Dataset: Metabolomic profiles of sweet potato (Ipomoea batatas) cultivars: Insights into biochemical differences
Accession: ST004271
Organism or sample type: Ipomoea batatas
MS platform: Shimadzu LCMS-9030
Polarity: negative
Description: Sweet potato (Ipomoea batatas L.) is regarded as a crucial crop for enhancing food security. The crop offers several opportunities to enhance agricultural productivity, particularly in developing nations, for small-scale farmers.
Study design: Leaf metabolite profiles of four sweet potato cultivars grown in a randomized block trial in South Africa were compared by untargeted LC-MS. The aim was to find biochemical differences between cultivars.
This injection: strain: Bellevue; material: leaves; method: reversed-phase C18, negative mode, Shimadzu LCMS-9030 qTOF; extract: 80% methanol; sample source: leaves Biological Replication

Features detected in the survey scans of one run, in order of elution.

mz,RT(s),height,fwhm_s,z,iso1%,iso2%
493.1755,240,1.1e3,6,-,-,-
265.0753,240,3.0e3,5,1,16,-
508.1924,240,1.0e3,5,-,-,-
925.1537,240,9.8e2,3,-,-,-
515.8514,240,2.3e3,2,-,-,-
315.0515,240,1.7e3,5,-,-,-
514.9851,240,1.3e3,2,-,-,-
515.5659,240,1.1e3,3,-,-,-
515.8692,240,9.5e2,5,-,-,-
678.2838,241,1.7e3,2,-,-,-
515.4340,241,9.6e2,3,-,-,-
515.2813,241,3.9e3,8,-,-,-
352.9989,241,2.2e3,2,-,-,-
781.2035,241,2.0e3,5,-,-,-
515.6996,241,1.2e3,3,-,-,-
547.2328,241,1.2e3,3,-,-,-
678.2961,241,1.1e3,4,2,50,-
678.3316,241,9.9e2,2,-,-,-
515.7271,241,1.8e3,2,-,-,-
515.8990,241,1.5e3,4,-,-,-
691.1331,241,1.4e3,5,-,-,-
607.2058,241,1.2e3,6,-,-,-
885.1937,241,9.4e2,3,-,-,-
431.1357,241,3.2e3,5,-,-,-
439.1620,241,3.1e3,5,-,-,-
349.1508,241,2.4e3,5,-,-,-
708.1666,241,2.1e3,11,-,-,-
516.6279,241,1.9e3,2,-,-,-
515.9802,241,1.9e3,1,3,63,-
679.2635,241,1.5e3,6,-,-,-
515.8303,241,1.4e3,1,-,-,-
579.1372,241,1.4e3,5,-,-,-
435.0958,242,2.7e3,6,1,29,-
508.2925,242,1.4e3,5,-,-,-
711.1264,242,1.1e3,4,-,-,-
451.1645,242,2.2e3,8,-,-,-
505.2091,242,1.3e3,6,-,-,-
551.2127,242,1.3e3,5,-,-,-
516.0129,242,2.2e3,1,-,-,-
193.1474,242,1.9e3,5,-,-,-
599.2058,242,1.1e3,2,-,-,-
701.1331,242,9.5e2,6,-,-,-
516.2495,242,3.5e3,1,-,-,-
597.2209,242,2.1e3,6,-,-,-
611.1787,242,1.4e3,8,1,46,-
516.3592,242,1.2e3,2,-,-,-
329.1166,242,1.0e3,3,-,-,-
537.1029,243,3.9e3,14,-,-,-
841.2577,243,2.4e3,4,1,40,-
513.2029,243,1.8e3,10,1,42,-
475.1239,243,1.4e3,7,-,-,-
515.3823,243,1.1e3,4,-,-,-
609.2209,243,1.7e3,5,-,-,-
516.2810,243,1.5e3,3,-,-,-
627.1093,243,1.2e3,7,-,-,-
516.7432,243,1.0e3,4,-,-,-
549.2525,243,2.2e3,5,-,-,-
239.1289,243,2.0e3,5,-,-,-
309.1016,243,1.5e3,5,-,-,-
516.3258,243,1.4e3,1,-,-,-
677.2745,243,1.1e3,2,-,-,-
553.2302,243,1.0e3,6,-,-,-
440.1658,243,1.0e3,6,-,-,-
659.2604,243,2.2e3,5,-,-,-
514.1103,243,1.8e3,14,-,-,-
565.2300,243,1.6e3,5,-,-,-
546.1747,243,1.6e3,5,1,54,-
597.3881,243,1.4e3,4,-,-,-
432.1395,243,1.1e3,5,-,-,-
515.0038,243,1.0e3,2,-,-,-
474.1499,243,3.4e3,4,-,-,-
520.2461,243,2.6e3,5,-,-,-
515.9585,243,1.7e3,2,-,-,-
681.2207,243,1.7e3,5,1,57,-
578.1981,243,1.5e3,4,-,-,-
515.3665,243,1.0e3,4,-,-,-
430.1550,244,3.0e3,4,-,-,-
572.0810,244,2.1e3,4,-,-,-
599.2003,244,1.1e3,2,-,-,-
843.2699,244,9.8e2,4,-,-,-
707.2011,244,9.7e2,2,-,-,-
511.2198,244,3.0e3,6,1,36,-
495.1513,244,1.8e3,4,-,-,-
512.0962,244,9.9e2,7,-,-,-
577.1939,244,3.9e3,5,-,-,-
419.1931,244,3.0e3,16,-,-,-
519.1421,244,2.2e3,3,-,-,-
705.1488,244,1.4e3,11,-,-,-
229.1443,244,1.2e3,4,-,-,-
665.1585,244,1.1e3,4,-,-,-
515.7893,244,1.1e3,2,-,-,-
639.1395,244,1.1e3,3,-,-,-
539.1103,244,9.9e2,6,-,-,-
652.2170,244,9.6e2,4,-,-,-
475.1519,244,9.4e2,4,-,-,-
709.1775,244,2.9e3,8,1,40,-
538.1062,244,1.4e3,13,-,-,-
477.2350,245,1.9e3,8,1,30,-
383.1359,245,1.3e3,4,-,-,-
741.2432,245,1.2e3,6,-,-,-
573.0767,245,1.1e3,5,-,-,-
695.2007,245,1.0e3,3,-,-,-
927.2640,245,1.0e3,3,-,-,-
469.1695,245,2.1e3,6,-,-,-
471.2209,245,1.3e3,4,-,-,-
413.1125,245,1.1e3,4,-,-,-
681.3141,245,1.1e3,3,1,47,-
595.1471,245,1.0e3,4,-,-,-
563.1346,245,9.9e2,3,-,-,-
469.2214,245,2.8e3,9,-,-,-
429.1740,245,2.7e3,5,-,-,-
635.2364,245,1.5e3,4,-,-,-
786.2308,245,1.4e3,4,-,-,-
515.6821,245,1.4e3,3,-,-,-
803.2257,245,1.2e3,4,-,-,-
949.2393,245,1.0e3,2,-,-,-
767.2252,245,1.0e3,4,-,-,-
545.1308,245,1.9e3,20,-,-,-
435.1299,245,1.6e3,4,1,33,-
457.1149,245,1.6e3,3,-,-,-
545.2611,245,1.4e3,3,-,-,-
697.2140,245,1.2e3,3,-,-,-
915.2914,245,1.1e3,2,-,-,-
389.1819,245,1.1e3,4,-,-,-
555.2102,245,1.1e3,6,-,-,-
515.4295,245,1.0e3,1,-,-,-
845.3831,245,2.7e3,3,1,40,-
593.2798,245,2.1e3,8,-,-,-
434.2490,245,1.4e3,4,-,-,-
521.2037,245,1.1e3,1,-,-,-
581.2224,245,1.1e3,3,-,-,-
949.2393,245,1.0e3,2,-,-,-
637.2498,245,9.6e2,6,-,-,-
515.2283,246,1.6e3,4,-,-,-
437.1459,246,1.5e3,4,-,-,-
703.1323,246,1.3e3,16,-,-,-
515.3485,246,1.2e3,1,-,-,-
481.2562,246,1.2e3,4,-,-,-
515.2557,246,3.6e3,7,-,-,-
451.0899,246,2.4e3,4,1,26,-
417.2141,246,2.1e3,5,1,27,-
591.2644,246,1.8e3,5,-,-,-
663.1945,246,1.7e3,4,1,50,-
945.2524,246,1.5e3,4,-,-,-
395.1122,246,1.4e3,1,-,-,-
367.1409,246,1.2e3,4,-,-,-
470.2245,246,9.6e2,4,-,-,-
287.0961,246,1.7e3,5,-,-,-
595.2914,246,1.6e3,5,-,-,-
509.1058,246,1.3e3,5,-,-,-
535.1835,246,1.1e3,7,-,-,-
519.1882,246,3.6e3,5,1,32,-
701.2462,246,1.4e3,7,1,50,-
845.2508,246,1.2e3,2,-,-,-
551.2675,246,1.1e3,3,-,-,-
249.0618,247,3.5e3,4,-,-,-
800.2540,247,2.5e3,4,1,53,-
593.1368,247,1.6e3,5,-,-,-
965.2667,247,1.2e3,4,-,-,-
829.1291,247,1.2e3,4,1,53,-
291.1101,247,3.6e3,5,-,-,-
515.2648,247,2.1e3,2,-,-,-
933.1201,247,1.4e3,7,1,48,-
516.2580,247,1.4e3,2,-,-,-
534.1610,247,1.4e3,5,-,-,-
396.1271,247,1.3e3,2,-,-,-
967.2736,247,1.1e3,3,-,-,-
515.2332,247,1.4e3,9,-,-,-
553.1346,247,1.0e3,8,-,-,-
395.2228,247,1.5e3,3,-,-,-
547.2775,247,1.3e3,5,-,-,-
915.2035,247,1.2e3,3,-,-,-
396.0981,247,1.0e3,4,3,62,-
411.1666,248,2.2e3,6,-,-,-
897.2513,248,1.2e3,4,-,-,-
987.2796,248,9.6e2,3,-,-,-
925.1531,248,4.0e3,4,1,53,-
941.1837,248,3.1e3,4,1,58,32
665.2900,248,2.6e3,10,-,-,-
949.1507,248,2.0e3,4,1,60,-
603.1769,248,1.7e3,6,-,-,-
869.3345,248,1.3e3,4,-,-,-
765.2647,248,1.2e3,5,-,-,-
300.0281,248,1.2e3,5,-,-,-
827.0228,248,1.1e3,4,-,-,-
395.8358,248,1.0e3,1,-,-,-
915.2644,248,1.8e3,5,-,-,-
629.1263,248,1.6e3,6,1,32,-
659.1673,248,1.5e3,6,-,-,-
913.2663,248,1.0e3,4,-,-,-
815.0072,248,9.8e2,4,-,-,-
395.6247,248,9.5e2,1,-,-,-
329.0674,248,1.6e3,4,-,-,-
621.3111,248,1.5e3,6,-,-,-
642.2535,248,1.2e3,6,-,-,-
395.2482,248,1.1e3,2,-,-,-
829.2613,249,1.7e3,5,-,-,-
823.5570,249,1.7e3,4,1,45,-
975.2261,249,1.5e3,4,1,60,-
395.3600,249,1.2e3,2,-,-,-
